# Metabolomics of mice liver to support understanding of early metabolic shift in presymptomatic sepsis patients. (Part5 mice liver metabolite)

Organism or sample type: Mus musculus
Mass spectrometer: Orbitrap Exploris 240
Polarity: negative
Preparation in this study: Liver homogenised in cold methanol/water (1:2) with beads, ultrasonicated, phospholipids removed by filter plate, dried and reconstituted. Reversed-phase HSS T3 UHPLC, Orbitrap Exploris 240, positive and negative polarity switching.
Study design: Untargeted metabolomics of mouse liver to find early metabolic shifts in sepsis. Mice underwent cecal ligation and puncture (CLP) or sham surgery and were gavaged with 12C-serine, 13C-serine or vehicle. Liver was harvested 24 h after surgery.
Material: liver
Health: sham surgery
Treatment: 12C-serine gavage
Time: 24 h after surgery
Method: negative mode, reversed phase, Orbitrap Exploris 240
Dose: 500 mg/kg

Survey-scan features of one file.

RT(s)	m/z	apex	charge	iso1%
396	386.099	1.4e5	-	-
396	713.421	1.4e5	-	-
396	379.146	1.3e5	-	-
396	369.044	1.2e5	-	-
396	411.084	1.1e5	-	-
396	244.169	1.1e5	-	-
396	279.148	1.0e5	-	-
396	653.400	9.2e4	-	-
396	401.071	8.9e4	1	43
396	456.081	8.5e4	-	-
396	359.141	8.4e4	-	-
396	203.082	7.6e4	-	-
396	376.070	7.4e4	-	-
396	328.149	7.1e4	-	-
396	347.091	6.1e4	-	-
396	420.145	5.9e4	-	-
396	199.181	5.6e4	-	-
397	344.183	2.6e5	1	18
397	644.306	2.2e5	1	43
397	578.356	1.6e5	-	-
397	286.177	1.6e5	-	-
397	480.139	1.1e5	-	-
397	501.247	9.8e4	-	-
397	380.182	8.8e4	-	-
397	370.154	7.7e4	-	-
397	448.170	7.5e4	-	-
397	336.169	5.0e4	-	-
398	371.266	2.5e5	-	-
398	399.273	2.1e5	1	16
398	407.193	1.0e5	-	-
398	680.817	9.5e4	-	-
398	348.193	8.6e4	-	-
398	431.251	7.6e4	-	-
398	799.432	7.4e4	-	-
398	520.245	5.5e4	-	-
398	380.230	4.9e4	-	-
398	754.401	1.4e5	2	89
398	862.885	9.6e4	2	105
398	705.408	7.4e4	-	-
398	715.435	4.5e4	-	-
399	259.130	3.0e5	-	-
399	489.124	1.4e5	-	-
399	605.833	1.3e5	-	-
399	421.209	1.3e5	-	-
399	375.131	1.2e5	-	-
399	421.137	1.1e5	-	-
399	865.019	1.1e5	2	106
399	858.459	7.6e4	-	-
399	357.214	7.0e4	-	-
399	474.171	6.8e4	-	-
399	396.154	5.5e4	-	-
400	897.452	3.3e5	2	92
400	371.230	2.1e5	-	-
400	430.181	1.7e5	-	-
400	279.084	1.7e5	-	-
400	485.223	1.1e5	-	-
400	440.202	9.5e4	-	-
400	920.455	7.6e4	2	90
400	479.046	5.9e4	-	-
400	459.247	4.5e4	-	-
400	328.224	3.0e5	-	-
400	314.209	2.6e5	1	15
400	360.214	2.5e5	1	14
400	429.236	1.9e5	-	-
400	443.252	1.7e5	1	20
400	350.185	1.6e5	-	-
400	241.119	1.4e5	-	-
400	428.202	1.3e5	-	-
400	159.066	1.0e5	-	-
400	445.230	9.9e4	-	-
400	442.267	7.9e4	-	-
400	390.204	7.8e4	-	-
400	895.970	7.3e4	-	-
400	373.188	5.3e4	-	-
400	352.182	4.5e4	-	-
401	558.388	2.8e5	1	24
401	548.269	1.7e5	-	-
401	456.283	1.4e5	-	-
401	113.989	1.3e5	-	-
401	392.183	1.1e5	-	-
401	570.387	7.4e4	-	-
401	458.212	5.9e4	-	-
402	311.159	3.2e5	-	-
402	784.441	3.2e5	-	-
402	333.068	2.2e5	-	-
402	379.146	1.9e5	-	-
402	368.036	1.7e5	-	-
402	342.088	1.6e5	-	-
402	279.148	1.5e5	-	-
402	386.099	1.5e5	-	-
402	384.100	1.5e5	-	-
402	244.169	1.5e5	-	-
402	578.235	1.4e5	-	-
402	670.311	1.3e5	2	57
402	293.114	1.2e5	-	-
402	369.044	1.1e5	-	-
402	411.084	1.1e5	-	-
402	359.140	1.1e5	-	-
402	328.149	1.1e5	-	-
402	489.027	9.9e4	-	-
